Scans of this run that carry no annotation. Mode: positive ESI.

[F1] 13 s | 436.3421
429.9261 [63]
418.3253 [380]
417.3278 [58]
391.2842 [626]
386.4447 [59]
383.8083 [57]
337.2315 [1000]
336.2277 [466]
324.9135 [118]
322.9153 [76]
305.0142 [57]
227.1949 [153]
226.1915 [317]
211.1528 [109]
210.1676 [105]
210.1495 [94]
209.1649 [136]
153.1017 [61]

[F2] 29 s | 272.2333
255.1703 [341]
254.9307 [107]
229.0957 [1000]
226.9278 [64]
226.0642 [35]
177.9763 [29]
158.1664 [29]
156.9504 [35]
155.9850 [31]
144.8931 [29]
136.0059 [40]
119.9743 [40]
117.9949 [37]
113.1139 [30]
105.9696 [31]
100.9949 [30]
83.9425 [32]
69.0169 [32]

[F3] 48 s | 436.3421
418.3258 [383]
417.3201 [54]
392.8377 [62]
391.2845 [717]
356.1696 [55]
337.2317 [1000]
336.2278 [477]
335.2413 [47]
324.9132 [118]
320.9522 [45]
284.2887 [47]
227.1948 [243]
226.1912 [432]
211.1526 [93]
210.1676 [76]
210.1488 [97]
209.1646 [144]
117.9949 [55]

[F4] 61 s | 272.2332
255.1703 [550]
254.9316 [119]
229.0957 [1000]
226.9277 [83]
226.1787 [29]
181.7982 [38]
147.8777 [37]
136.0054 [86]
122.8928 [34]
120.0237 [90]
117.8844 [39]
108.8843 [34]

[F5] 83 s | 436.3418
418.3255 [449]
417.3207 [91]
416.6624 [48]
391.2843 [437]
377.8147 [49]
337.2318 [1000]
336.2282 [545]
324.9124 [114]
322.9174 [114]
301.8744 [48]
227.1947 [266]
226.1913 [407]
211.1514 [64]
210.7545 [47]
210.1677 [122]
210.1492 [106]
209.1652 [136]
117.9949 [52]

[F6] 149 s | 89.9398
88.0048 [31]
87.0040 [390]
82.9965 [688]
77.9987 [1000]
72.0445 [32]
68.9935 [172]
51.9487 [27]

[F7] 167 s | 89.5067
87.9530 [24]
87.0040 [369]
82.9965 [687]
77.9986 [1000]
77.0010 [31]
72.0444 [49]
68.9934 [196]

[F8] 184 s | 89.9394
87.0039 [448]
82.9965 [905]
77.9986 [1000]
73.8773 [58]
72.8858 [58]
71.9515 [49]
68.9935 [154]
58.0440 [56]

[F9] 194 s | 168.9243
168.9251 [1000]
158.9074 [21]
152.0946 [69]
151.0861 [32]
151.0753 [46]
151.0620 [26]
150.9145 [117]
149.9082 [22]
140.9751 [22]
139.9528 [41]
129.0529 [25]
127.0388 [72]
126.9770 [44]
125.9737 [606]
123.0802 [32]
120.0237 [75]
109.0651 [28]
86.0602 [23]

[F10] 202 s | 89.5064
87.0040 [496]
82.9965 [803]
77.9987 [1000]
77.0010 [48]
72.0443 [70]
68.9934 [184]

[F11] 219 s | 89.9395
87.8889 [27]
87.0040 [458]
84.9935 [28]
82.9965 [721]
77.9987 [1000]
70.8946 [29]
69.0598 [36]
68.9934 [125]
59.9516 [30]

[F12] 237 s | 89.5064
87.0040 [398]
82.9965 [754]
77.9987 [1000]
72.0444 [89]
71.9966 [30]
68.9934 [138]
60.0054 [31]
54.0014 [29]

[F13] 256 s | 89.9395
87.0041 [408]
82.9965 [792]
77.9987 [1000]
72.9354 [40]
72.0443 [55]
68.9933 [170]
66.0127 [30]
64.9820 [30]

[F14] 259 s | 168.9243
168.9251 [1000]
151.0756 [19]
151.0137 [18]
150.9143 [149]
149.9064 [39]
143.8118 [9]
141.0655 [15]
139.9531 [41]
138.0342 [33]
129.0536 [11]
127.0387 [22]
126.9768 [14]
125.9736 [454]
120.0236 [347]
93.8639 [10]
81.9381 [11]
81.9018 [9]
58.0375 [9]

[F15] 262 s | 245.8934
245.8947 [1000]
228.1233 [51]
227.8842 [975]
120.0237 [152]
100.0757 [22]

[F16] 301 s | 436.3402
436.3392 [45]
418.3263 [292]
404.2025 [49]
391.3396 [52]
391.2847 [1000]
337.2319 [631]
336.2283 [414]
311.3893 [47]
283.1842 [47]
227.1948 [207]
226.1918 [233]
211.1528 [102]
210.1685 [80]
210.1499 [58]
209.1646 [156]
207.7821 [48]
173.1619 [51]
138.9618 [44]

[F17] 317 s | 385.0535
368.0766 [1000]
367.0929 [150]
366.7555 [67]
350.0651 [38]

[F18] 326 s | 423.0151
405.8405 [120]
404.8484 [207]
385.0403 [63]
384.1933 [61]
350.7144 [85]
298.0314 [136]
296.0344 [103]
218.9575 [63]
194.0685 [74]
182.9101 [62]
174.9604 [64]
173.0473 [592]
171.0492 [1000]
153.0406 [68]
148.9155 [70]
144.0369 [100]
136.9813 [63]
126.9054 [63]

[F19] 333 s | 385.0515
375.2209 [37]
368.0765 [1000]
367.0922 [212]
366.7559 [102]
327.9980 [51]
327.9308 [37]
265.7804 [43]
245.1885 [46]
239.2505 [48]
214.9321 [40]
150.8363 [43]
142.1602 [41]
110.0099 [36]
103.8592 [34]

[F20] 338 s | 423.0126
405.0729 [238]
404.8483 [501]
396.0509 [1000]
361.6872 [116]
352.0616 [211]
350.0461 [299]
328.2849 [122]
302.8045 [112]
298.0344 [129]
287.0122 [109]
282.3351 [125]
227.1401 [112]
186.9068 [110]
173.0473 [577]
171.0494 [931]
162.8249 [111]
135.1120 [117]
112.0564 [115]

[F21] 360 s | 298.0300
280.9011 [21]
280.8737 [113]
279.8971 [355]
269.9131 [23]
253.1285 [297]
252.8501 [35]
219.9925 [69]
218.9892 [1000]
217.9815 [83]
177.9863 [25]
140.0708 [101]

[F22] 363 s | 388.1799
370.2437 [92]
370.0823 [132]
369.9401 [23]
369.2388 [319]
369.0802 [36]
356.2264 [30]
355.2230 [86]
343.1237 [174]
342.8914 [74]
337.2125 [46]
325.1134 [1000]
307.1026 [31]
289.0921 [51]
271.0812 [28]
163.0603 [420]
145.0497 [99]
127.0393 [47]

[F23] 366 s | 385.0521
368.0771 [1000]
367.0927 [237]
367.0647 [25]
350.0669 [87]

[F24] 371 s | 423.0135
420.9190 [34]
404.8471 [1000]
402.3947 [36]
327.6998 [32]
324.8798 [92]
298.0329 [57]
293.9280 [35]
279.8474 [31]
238.8278 [34]
198.8520 [31]
191.9543 [30]
176.0586 [32]
173.0473 [330]
171.0494 [638]
126.9035 [31]
124.0817 [33]
111.0490 [30]
107.1222 [29]

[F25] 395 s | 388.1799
370.2435 [84]
369.2387 [243]
356.2266 [27]
355.2230 [72]
343.1238 [157]
342.8914 [38]
337.2124 [31]
325.1133 [1000]
307.1026 [37]
289.0921 [49]
271.0815 [28]
163.0603 [426]
145.0497 [112]
127.0391 [54]

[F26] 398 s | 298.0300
283.8305 [58]
280.8742 [205]
280.0735 [56]
279.8973 [399]
269.8585 [197]
253.1654 [184]
253.1285 [950]
218.9893 [1000]
217.9816 [108]
182.0576 [68]
99.1045 [49]
96.0176 [54]

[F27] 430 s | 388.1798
370.2442 [33]
369.2387 [100]
355.2229 [24]
343.1237 [186]
325.1132 [1000]
307.1028 [32]
289.0921 [54]
271.0813 [30]
226.1288 [22]
163.0603 [414]
145.0497 [104]
127.0391 [46]

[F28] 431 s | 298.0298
279.8972 [394]
276.9677 [24]
269.8584 [109]
253.1646 [84]
252.8503 [38]
244.9974 [23]
244.8499 [26]
233.0666 [38]
218.9893 [1000]
217.9816 [110]
217.7518 [24]
181.1630 [22]
168.1782 [23]
140.0708 [83]
139.8424 [26]
123.0814 [23]

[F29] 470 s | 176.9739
159.0189 [101]
158.9743 [38]
153.9470 [66]
149.0539 [152]
149.0347 [150]
149.0137 [49]
148.0506 [1000]
138.0342 [102]
135.0554 [59]
134.0431 [45]
133.0397 [371]
131.0240 [93]
121.0397 [93]
120.0556 [135]
120.0236 [610]
107.0321 [37]
106.0287 [255]
105.0447 [100]

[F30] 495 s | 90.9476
83.9964 [494]
82.9965 [1000]
78.9987 [595]
72.9370 [953]
66.8823 [414]

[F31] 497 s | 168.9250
168.9250 [871]
158.9633 [112]
152.0342 [116]
151.0749 [40]
150.9596 [68]
150.9146 [105]
145.0189 [78]
141.0659 [651]
140.9528 [102]
138.0342 [139]
127.9923 [80]
127.0083 [190]
126.0548 [54]
125.9736 [183]
124.0393 [43]
123.9481 [178]
120.0236 [1000]
102.9969 [90]

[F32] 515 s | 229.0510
229.0512 [544]
211.1716 [110]
211.0407 [828]
211.0294 [228]
210.9910 [83]
210.9684 [96]
210.9453 [898]
210.9332 [303]
210.1681 [473]
202.9896 [159]
201.0451 [266]
186.0541 [97]
184.9790 [537]
182.9853 [184]
156.9695 [167]
138.0341 [137]
120.0236 [1000]
108.0444 [202]

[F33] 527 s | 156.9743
140.1071 [98]
138.9591 [1000]
138.0342 [21]
123.0025 [43]
120.0236 [151]
113.9971 [39]
113.9637 [668]
112.9558 [44]
97.9322 [21]
94.9656 [64]

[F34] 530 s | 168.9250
168.9250 [1000]
158.9633 [50]
152.0342 [83]
150.9591 [44]
150.9144 [132]
145.0191 [47]
141.0659 [480]
140.9530 [79]
139.9429 [74]
138.0341 [56]
127.0391 [36]
127.0082 [107]
126.0549 [31]
125.9736 [125]
124.9515 [40]
124.0394 [55]
123.9480 [265]
120.0236 [498]

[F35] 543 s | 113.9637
97.0284 [1000]
96.0442 [264]
89.0319 [72]
72.9370 [132]
72.0805 [87]
64.9436 [64]
63.9240 [67]

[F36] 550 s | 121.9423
120.0235 [1000]
119.9509 [36]
114.9345 [28]
113.0548 [101]
104.0086 [225]
95.0602 [47]
94.0732 [28]
93.9638 [27]
51.0516 [24]

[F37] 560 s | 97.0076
97.0075 [107]
78.9969 [1000]
69.0334 [108]

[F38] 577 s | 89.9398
88.0042 [84]
87.0040 [377]
83.9848 [56]
82.9965 [671]
78.9990 [91]
77.9987 [1000]
72.0444 [77]
71.9163 [61]
71.8813 [59]
68.9935 [225]

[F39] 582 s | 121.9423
120.0236 [1000]
104.0086 [236]
95.0603 [81]
93.0697 [36]
83.9222 [32]

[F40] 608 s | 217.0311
199.0966 [482]
198.9756 [69]
198.9304 [35]
197.0139 [29]
190.0091 [22]
173.0809 [452]
173.0057 [21]
163.0151 [24]
155.0703 [1000]
154.0099 [120]
135.0555 [22]
127.9750 [20]
127.0502 [86]
126.0425 [32]
120.0236 [83]
111.0804 [39]
111.0441 [62]
84.0444 [23]

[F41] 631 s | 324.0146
324.0146 [120]
306.0298 [41]
306.0047 [134]
305.0275 [241]
295.9489 [158]
280.9380 [48]
277.9384 [1000]
265.9859 [48]
262.9987 [77]
253.0144 [82]
251.9229 [520]
250.9277 [196]
247.9754 [533]
235.0039 [44]
207.9218 [40]
206.9378 [161]
198.9800 [41]
198.9089 [113]

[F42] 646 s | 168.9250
168.9250 [385]
160.0345 [87]
160.0186 [117]
152.0579 [72]
151.0753 [43]
151.0502 [49]
150.9145 [43]
142.0081 [210]
141.0659 [45]
141.0240 [97]
139.9529 [78]
136.0632 [380]
135.0552 [49]
132.0237 [62]
127.0388 [35]
125.9737 [1000]
123.9480 [83]
120.0236 [229]

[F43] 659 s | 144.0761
138.0345 [45]
135.0552 [141]
126.0915 [110]
126.0551 [73]
125.9637 [63]
120.0236 [1000]
119.0384 [45]
116.9761 [111]
106.9917 [48]
105.0212 [37]
100.9722 [47]
99.9688 [44]
98.0602 [60]
96.9323 [37]
89.8812 [37]
87.1195 [39]
84.1078 [41]
79.0180 [39]

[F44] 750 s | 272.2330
256.1739 [1000]
256.1180 [102]
255.1702 [413]
255.1338 [261]
238.1070 [60]
230.9891 [618]
229.9811 [592]
229.0959 [399]
228.1228 [158]
201.8764 [50]
195.0895 [81]
191.0350 [61]
190.2133 [57]
134.8420 [53]
128.1430 [93]
120.0236 [128]
99.0306 [53]
68.9360 [53]

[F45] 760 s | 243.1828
226.1438 [412]
225.1598 [181]
215.1516 [191]
196.9535 [20]
193.1385 [1000]
173.1229 [100]
123.1169 [35]

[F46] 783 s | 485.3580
468.3538 [48]
425.3092 [279]
424.3058 [164]
386.2731 [84]
385.2689 [48]
345.2389 [24]
303.1996 [795]
302.1962 [1000]
185.1728 [59]
184.1695 [162]

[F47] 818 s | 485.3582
468.3512 [22]
425.3092 [222]
424.3056 [166]
386.2729 [63]
385.2689 [46]
303.1996 [713]
302.1962 [1000]
185.1729 [53]
184.1696 [166]

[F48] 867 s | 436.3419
436.3370 [40]
418.3257 [380]
417.3232 [120]
404.9470 [29]
391.3334 [24]
391.2841 [175]
391.2022 [28]
337.2316 [1000]
336.2283 [576]
335.2432 [35]
310.2565 [28]
227.1949 [296]
226.1914 [426]
211.1519 [95]
210.1683 [131]
210.1489 [81]
209.1648 [182]
120.0234 [28]

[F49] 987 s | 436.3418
418.3259 [356]
417.3218 [190]
391.2845 [101]
391.2061 [21]
337.2318 [1000]
336.2282 [715]
335.2429 [31]
326.2809 [24]
229.1637 [22]
228.1597 [24]
227.1948 [258]
226.1915 [462]
211.1525 [65]
210.1683 [118]
210.1489 [153]
209.1650 [224]
120.0239 [23]
117.9949 [20]

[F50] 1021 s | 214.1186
196.1333 [1000]
188.8144 [67]
186.9577 [120]
186.0100 [78]
175.0753 [75]
168.9476 [190]
165.2073 [64]
163.8883 [68]
158.0270 [149]
114.0915 [74]
94.0396 [56]
92.1189 [64]
88.1165 [59]
80.0474 [64]
55.0388 [56]
51.9163 [53]

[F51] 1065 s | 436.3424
418.3259 [474]
417.3228 [89]
391.2837 [71]
337.2316 [1000]
336.2281 [570]
335.2430 [27]
326.2796 [25]
229.1643 [27]
228.1601 [30]
227.1949 [260]
226.1915 [367]
211.1521 [78]
210.1683 [103]
210.1489 [103]
209.1648 [186]

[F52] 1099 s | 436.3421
436.3365 [36]
418.3259 [437]
417.3222 [209]
391.2836 [81]
337.2317 [1000]
336.2281 [771]
335.2438 [36]
326.2805 [34]
325.2950 [27]
228.1597 [47]
227.1949 [246]
226.1914 [490]
211.1523 [109]
210.1683 [122]
210.1486 [158]
209.1648 [205]
182.1530 [26]
120.0237 [25]

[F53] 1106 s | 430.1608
413.0754 [78]
392.3871 [24]
385.2413 [59]
385.1031 [1000]
368.0760 [96]
366.6884 [26]
342.0186 [75]
341.1429 [24]
320.9191 [333]
319.9256 [25]
318.9222 [146]
308.0789 [24]
292.0488 [23]
210.9050 [22]
208.9536 [63]
166.0370 [24]
154.0208 [30]
150.8638 [22]

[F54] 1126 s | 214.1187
212.0874 [60]
197.0947 [146]
196.1333 [1000]
186.9585 [110]
168.9472 [111]
158.0274 [178]
136.9394 [59]
136.0054 [89]
118.9409 [57]
105.8520 [67]
100.0226 [52]
86.0962 [61]
77.0008 [60]
68.9300 [54]

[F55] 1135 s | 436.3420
436.3385 [46]
418.3260 [371]
417.3221 [114]
391.2843 [84]
337.2317 [1000]
336.2281 [593]
328.8543 [22]
324.9106 [26]
233.2809 [20]
228.1594 [30]
227.1949 [300]
226.1915 [430]
211.1522 [100]
210.1683 [110]
210.1487 [176]
209.1649 [195]
186.0097 [21]

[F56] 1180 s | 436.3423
418.3259 [443]
417.3201 [29]
391.2838 [66]
337.2316 [1000]
336.2281 [405]
324.9127 [31]
310.2584 [35]
294.1025 [22]
228.1588 [26]
227.1949 [270]
226.1914 [332]
211.1520 [80]
210.1682 [130]
210.1489 [109]
209.1648 [135]
189.9745 [22]

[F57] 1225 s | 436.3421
436.3367 [48]
418.3260 [410]
417.3230 [161]
391.2844 [111]
389.8511 [22]
337.2317 [1000]
336.2282 [673]
335.2442 [39]
330.3333 [23]
326.2795 [39]
228.1606 [39]
227.1949 [289]
226.1915 [450]
211.1522 [74]
210.1684 [110]
210.1489 [163]
209.1649 [229]
182.1536 [34]

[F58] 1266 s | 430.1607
413.0764 [54]
385.2432 [56]
385.1031 [1000]
384.1022 [25]
368.0772 [50]
342.0189 [55]
341.0154 [26]
320.9191 [283]
318.9228 [161]
306.0299 [20]
295.6984 [22]
279.9795 [26]
210.9504 [32]
208.9530 [51]
205.8007 [22]
159.8649 [29]
139.1800 [24]

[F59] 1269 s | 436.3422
418.3260 [472]
417.3224 [221]
391.2848 [81]
337.2318 [1000]
336.2282 [839]
335.2441 [46]
310.2545 [22]
229.1639 [25]
228.1599 [30]
227.1949 [279]
226.1915 [485]
211.1524 [74]
210.1682 [115]
210.1490 [136]
209.1648 [227]
120.0237 [28]

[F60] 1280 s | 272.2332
256.0193 [68]
255.1704 [1000]
254.9279 [66]
250.1545 [123]
246.0705 [59]
227.1743 [75]
226.9279 [91]
226.2071 [54]
209.1642 [232]
202.9360 [66]
188.8053 [63]
176.1949 [58]
170.8722 [60]
167.9213 [63]
152.8200 [58]
148.0969 [56]
120.0241 [71]
77.0806 [63]

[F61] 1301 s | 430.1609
415.9761 [27]
413.0761 [97]
385.2388 [43]
385.1032 [1000]
368.0767 [74]
367.0886 [25]
359.1840 [25]
342.0179 [52]
320.9191 [355]
319.9252 [35]
318.9217 [133]
314.9985 [25]
255.0415 [28]
226.7444 [26]
208.9534 [73]
184.0658 [32]
177.8022 [25]
124.0953 [25]

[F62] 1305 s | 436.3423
436.3395 [42]
418.3260 [368]
417.3232 [33]
391.2845 [147]
391.2047 [20]
337.2316 [1000]
336.2283 [361]
324.9142 [20]
228.1586 [29]
227.1947 [252]
226.1914 [310]
211.1525 [59]
210.1681 [99]
210.1486 [126]
209.1650 [141]

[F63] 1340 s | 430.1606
421.2278 [33]
413.0783 [111]
412.2471 [48]
385.2076 [33]
385.1031 [1000]
368.0766 [90]
360.0285 [37]
342.0186 [60]
333.8192 [29]
320.9193 [374]
318.9218 [231]
242.9845 [28]
223.2761 [31]
210.9494 [47]
208.9530 [83]
128.0452 [28]
118.1352 [32]
109.0392 [29]

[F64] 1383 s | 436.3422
436.3369 [36]
418.3257 [501]
417.3214 [163]
391.2851 [62]
337.2317 [1000]
336.2281 [835]
335.2448 [42]
327.2846 [27]
324.9155 [27]
310.2561 [26]
228.1596 [39]
227.1948 [258]
226.1914 [510]
211.1525 [92]
210.1680 [90]
210.1488 [146]
209.1649 [217]
120.0235 [49]

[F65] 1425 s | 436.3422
436.3358 [65]
429.9018 [24]
418.3259 [512]
417.3225 [230]
391.2843 [75]
337.2318 [1000]
336.2281 [779]
310.2587 [24]
228.1589 [37]
227.1950 [292]
226.1914 [505]
211.1522 [79]
210.8469 [20]
210.1682 [121]
210.1491 [138]
209.1648 [232]

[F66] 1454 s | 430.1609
422.2390 [24]
413.0769 [95]
412.2825 [69]
385.1031 [1000]
368.0770 [101]
365.0807 [23]
342.3567 [26]
342.0184 [50]
328.0885 [24]
320.9192 [414]
318.9219 [187]
261.7503 [29]
246.8199 [27]
232.2819 [23]
208.9529 [83]
191.1889 [23]
171.0517 [26]
138.9440 [24]

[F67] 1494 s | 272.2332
255.1704 [1000]
226.9267 [91]
201.9153 [44]
192.9918 [137]
190.9938 [139]
171.2222 [43]
167.8004 [40]
136.0051 [48]
126.9819 [43]
75.0396 [56]
60.9709 [42]

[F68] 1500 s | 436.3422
436.3358 [32]
418.3258 [446]
417.3221 [171]
337.2317 [1000]
336.2281 [773]
335.2442 [36]
326.2801 [32]
229.1626 [25]
227.1948 [259]
226.1914 [481]
211.1522 [64]
210.1683 [97]
210.1489 [157]
209.1648 [225]

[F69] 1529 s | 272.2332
255.1703 [1000]
254.9309 [49]
254.1761 [50]
247.2526 [36]
229.0956 [52]
203.8720 [30]
201.1024 [85]
201.0167 [35]
200.0937 [39]
192.9919 [105]
190.9937 [84]
182.0172 [33]
165.1026 [121]
155.9532 [38]
153.8412 [44]
82.8687 [30]
67.9104 [39]

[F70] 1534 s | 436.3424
436.3367 [42]
418.3258 [444]
417.3223 [115]
337.2316 [1000]
336.2281 [521]
335.2442 [31]
326.2795 [22]
229.1645 [23]
228.1595 [30]
227.1948 [297]
226.1915 [388]
211.1520 [78]
210.1683 [91]
210.1487 [120]
209.1648 [168]

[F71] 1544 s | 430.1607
413.0770 [114]
412.2834 [24]
385.2430 [407]
385.1032 [1000]
368.0761 [92]
367.0883 [29]
364.1994 [21]
342.0186 [71]
341.0163 [37]
320.9193 [277]
319.9266 [49]
318.9223 [148]
208.9533 [54]
113.0391 [21]
109.8458 [22]

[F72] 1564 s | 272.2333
255.1702 [1000]
254.2788 [43]
229.8482 [37]
229.0954 [76]
228.1133 [36]
226.9279 [54]
207.8990 [39]
201.1022 [53]
192.9918 [138]
190.9942 [162]
188.9096 [39]
165.1024 [175]
130.1566 [36]
120.8838 [37]
120.0236 [46]
116.8733 [38]
95.9231 [40]
68.9239 [34]

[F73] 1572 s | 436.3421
436.3383 [52]
418.3259 [444]
417.3222 [304]
337.2317 [1000]
336.2282 [948]
335.2444 [51]
327.9131 [21]
326.2810 [36]
229.1622 [23]
228.1587 [48]
227.1948 [276]
226.1915 [538]
211.1521 [69]
210.1683 [110]
210.1489 [208]
209.1648 [247]

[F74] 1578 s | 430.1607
413.0764 [86]
412.2805 [102]
385.2429 [153]
385.1030 [1000]
374.7946 [24]
368.0767 [95]
342.0170 [37]
338.7232 [20]
320.9191 [373]
319.9259 [31]
318.9214 [123]
297.1712 [21]
296.9778 [22]
259.7492 [21]
255.7815 [23]
208.9530 [66]
155.8468 [20]
154.9703 [22]

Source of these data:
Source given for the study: environmental samples
MS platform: LTQ Orbitrap Velos Pro
Study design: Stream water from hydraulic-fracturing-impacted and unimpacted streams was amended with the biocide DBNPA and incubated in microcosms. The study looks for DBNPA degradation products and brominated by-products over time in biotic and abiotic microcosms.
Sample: time: day 14; material: stream water; health: hydraulic fracturing impacted; microcosm type: abiotic; setting: Laurel stream; treatment: DBNPA biocide
Study: The impacts of the biocide 2-2-dibromo-3-nitrilopropionamide on microbial community structure and degradation potential in streams impacted by hydraulic fracturing activity
Keywords: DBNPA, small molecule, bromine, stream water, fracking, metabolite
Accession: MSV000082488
